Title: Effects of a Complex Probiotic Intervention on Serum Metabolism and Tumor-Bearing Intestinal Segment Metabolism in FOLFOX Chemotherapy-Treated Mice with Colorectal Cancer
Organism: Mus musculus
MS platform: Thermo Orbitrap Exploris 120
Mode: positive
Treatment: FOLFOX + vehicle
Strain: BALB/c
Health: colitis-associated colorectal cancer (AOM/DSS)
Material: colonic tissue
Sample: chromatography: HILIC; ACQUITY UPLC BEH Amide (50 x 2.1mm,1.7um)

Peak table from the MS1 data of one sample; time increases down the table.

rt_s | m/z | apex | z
283 | 278.669 | 1.1e5 | -
283 | 478.769 | 1.2e6 | 2
283 | 293.098 | 6.2e5 | -
283 | 323.698 | 2.2e5 | -
283 | 442.747 | 1.8e5 | 2
283 | 750.380 | 9.9e4 | 3
284 | 259.957 | 1.9e5 | -
284 | 332.687 | 1.6e5 | -
284 | 384.539 | 1.1e5 | 3
285 | 235.092 | 1.1e6 | -
285 | 484.277 | 9.6e5 | 1
285 | 278.881 | 3.7e5 | -
285 | 316.690 | 1.7e5 | -
285 | 177.957 | 1.1e5 | -
285 | 191.168 | 1.1e5 | -
285 | 398.841 | 1.0e5 | -
286 | 166.086 | 2.5e5 | -
286 | 354.867 | 1.2e5 | -
286 | 260.148 | 9.3e4 | -
286 | 451.240 | 2.1e5 | 3
286 | 240.924 | 1.4e5 | -
286 | 291.156 | 1.3e5 | -
286 | 294.855 | 1.2e5 | -
287 | 300.683 | 1.8e5 | -
288 | 382.866 | 9.1e4 | -
289 | 133.097 | 8.4e5 | -
289 | 328.695 | 6.5e5 | 2
289 | 262.907 | 4.1e5 | -
289 | 106.086 | 3.0e5 | -
289 | 115.086 | 2.1e5 | -
289 | 139.050 | 2.1e5 | -
289 | 244.190 | 2.0e5 | -
289 | 157.074 | 1.1e5 | -
289 | 230.175 | 1.1e5 | -
289 | 145.097 | 9.6e4 | -
289 | 281.939 | 9.1e4 | -
290 | 152.070 | 4.8e5 | -
290 | 546.806 | 4.7e5 | 2
290 | 197.101 | 4.0e5 | -
290 | 364.873 | 3.9e5 | 3
290 | 213.075 | 1.2e5 | -
290 | 205.154 | 2.1e5 | -
290 | 295.078 | 1.5e5 | -
290 | 317.060 | 9.4e4 | -
291 | 456.260 | 1.1e5 | -
292 | 176.116 | 1.1e6 | 1
292 | 175.110 | 7.0e5 | -
292 | 177.123 | 2.7e5 | -
292 | 157.108 | 1.9e5 | -
292 | 175.134 | 1.6e5 | -
292 | 130.097 | 1.4e5 | -
292 | 666.334 | 1.2e5 | 3
292 | 175.099 | 1.1e5 | -
292 | 175.177 | 1.1e5 | -
292 | 475.268 | 9.8e4 | 3
292 | 364.203 | 4.0e5 | 2
292 | 301.152 | 3.5e5 | -
292 | 284.664 | 1.5e5 | -
292 | 289.053 | 1.1e5 | -
293 | 169.094 | 2.3e5 | -
293 | 387.031 | 1.2e5 | -
293 | 347.143 | 1.2e5 | -
293 | 504.983 | 1.0e5 | -
293 | 425.016 | 1.0e5 | -
293 | 564.949 | 1.0e5 | -
293 | 230.186 | 9.8e4 | -
294 | 130.086 | 1.1e6 | 1
294 | 325.160 | 4.6e5 | 1
294 | 84.081 | 3.9e5 | -
294 | 191.076 | 1.2e5 | -
294 | 305.186 | 3.2e5 | -
294 | 252.163 | 1.9e5 | 2
295 | 185.115 | 2.8e5 | 2
295 | 149.023 | 2.0e5 | -
295 | 272.171 | 2.0e5 | -
295 | 286.692 | 1.4e5 | -
296 | 514.292 | 1.5e5 | 2
297 | 226.180 | 3.2e5 | -
297 | 175.105 | 2.5e5 | -
297 | 305.520 | 1.5e5 | 3
297 | 547.279 | 1.1e5 | -
297 | 491.763 | 9.3e4 | -
297 | 227.223 | 1.1e5 | -
297 | 385.716 | 9.8e4 | -
298 | 341.218 | 1.4e5 | -
298 | 260.147 | 1.2e5 | -
298 | 276.169 | 9.2e4 | -
299 | 161.128 | 1.2e6 | 1
299 | 144.102 | 1.7e5 | -
299 | 233.642 | 2.1e5 | -
300 | 273.653 | 7.4e5 | 2
300 | 200.023 | 1.0e5 | -
300 | 286.187 | 1.0e5 | -
301 | 422.748 | 1.3e5 | -
303 | 175.143 | 9.2e5 | 1
303 | 298.187 | 2.2e5 | -
303 | 175.139 | 2.0e5 | -
303 | 179.128 | 1.3e5 | -
304 | 705.392 | 1.2e5 | -
304 | 186.123 | 1.1e5 | -
305 | 208.156 | 3.0e5 | -
305 | 243.158 | 2.3e5 | 2
306 | 109.076 | 1.2e5 | -
306 | 287.177 | 1.1e5 | -
306 | 294.682 | 9.6e4 | -
307 | 369.249 | 1.3e6 | 1
307 | 251.166 | 2.5e5 | 2
307 | 279.159 | 1.4e5 | -
307 | 155.081 | 9.6e4 | -
308 | 185.128 | 1.4e5 | -
308 | 300.892 | 3.0e5 | -
308 | 338.847 | 9.1e4 | -
309 | 279.677 | 1.5e5 | 2
309 | 308.188 | 1.2e5 | -
310 | 228.196 | 5.0e5 | 1
310 | 276.196 | 4.4e5 | 1
310 | 151.625 | 3.1e5 | 2
310 | 288.253 | 2.6e5 | 1
310 | 175.110 | 2.4e5 | -
310 | 212.164 | 1.8e5 | -
310 | 177.087 | 1.2e5 | -
310 | 229.191 | 1.1e5 | -
310 | 104.070 | 5.5e5 | -
310 | 74.060 | 4.7e5 | -
310 | 126.055 | 2.6e5 | -
310 | 165.102 | 2.5e5 | -
310 | 316.866 | 2.1e5 | -
310 | 123.055 | 2.1e5 | -
310 | 146.081 | 1.8e5 | -
310 | 290.269 | 1.6e5 | -
310 | 263.175 | 1.2e5 | -
310 | 151.096 | 1.1e5 | -
310 | 214.180 | 1.1e5 | -
310 | 167.118 | 1.0e5 | -
310 | 207.149 | 9.0e4 | -
311 | 179.118 | 4.2e5 | -
311 | 616.177 | 4.1e5 | 1
311 | 125.107 | 2.8e5 | -
311 | 92.070 | 1.6e5 | -
311 | 193.133 | 1.4e5 | -
311 | 202.180 | 1.3e5 | -
311 | 250.178 | 1.1e5 | -
311 | 122.096 | 9.9e4 | -
311 | 101.071 | 9.6e4 | -
311 | 153.138 | 9.5e4 | -
311 | 112.062 | 9.5e4 | -
311 | 98.079 | 9.0e4 | -
312 | 158.922 | 4.2e5 | -
312 | 123.091 | 1.2e5 | -
312 | 340.884 | 9.0e4 | -
313 | 97.076 | 1.4e6 | -
313 | 142.948 | 7.5e5 | -
313 | 219.174 | 2.1e5 | -
313 | 163.123 | 1.2e5 | -
314 | 220.925 | 4.6e5 | -
314 | 164.930 | 3.5e5 | -
314 | 111.091 | 3.5e5 | -
314 | 180.904 | 3.0e5 | -
314 | 236.899 | 2.5e5 | -
314 | 191.154 | 1.8e5 | -
314 | 174.896 | 1.3e5 | -
314 | 230.248 | 1.1e5 | -
315 | 144.982 | 1.2e6 | 1
315 | 72.081 | 5.8e5 | -
315 | 89.107 | 3.7e5 | -
315 | 137.107 | 2.8e5 | -
315 | 165.138 | 2.4e5 | -
315 | 106.065 | 1.5e5 | -
315 | 246.922 | 1.4e5 | -
315 | 196.878 | 1.1e5 | -
316 | 177.138 | 2.3e5 | -
316 | 151.123 | 1.9e5 | -
316 | 262.896 | 1.0e5 | -
316 | 243.899 | 1.1e5 | -
316 | 233.915 | 1.1e5 | -
317 | 120.081 | 4.6e5 | 1
319 | 146.165 | 4.2e5 | 1
319 | 104.992 | 1.5e5 | -
319 | 276.207 | 1.1e5 | -
323 | 128.953 | 1.2e5 | -
324 | 322.910 | 1.8e5 | -
324 | 205.170 | 1.2e5 | -
325 | 144.927 | 1.6e5 | -
327 | 130.159 | 9.5e5 | -
327 | 304.899 | 9.0e4 | -
327 | 260.212 | 2.0e5 | -
327 | 338.884 | 1.8e5 | -
327 | 183.149 | 1.3e5 | -
331 | 246.196 | 1.6e5 | 1
351 | 123.941 | 9.1e5 | -
351 | 139.915 | 6.2e5 | -
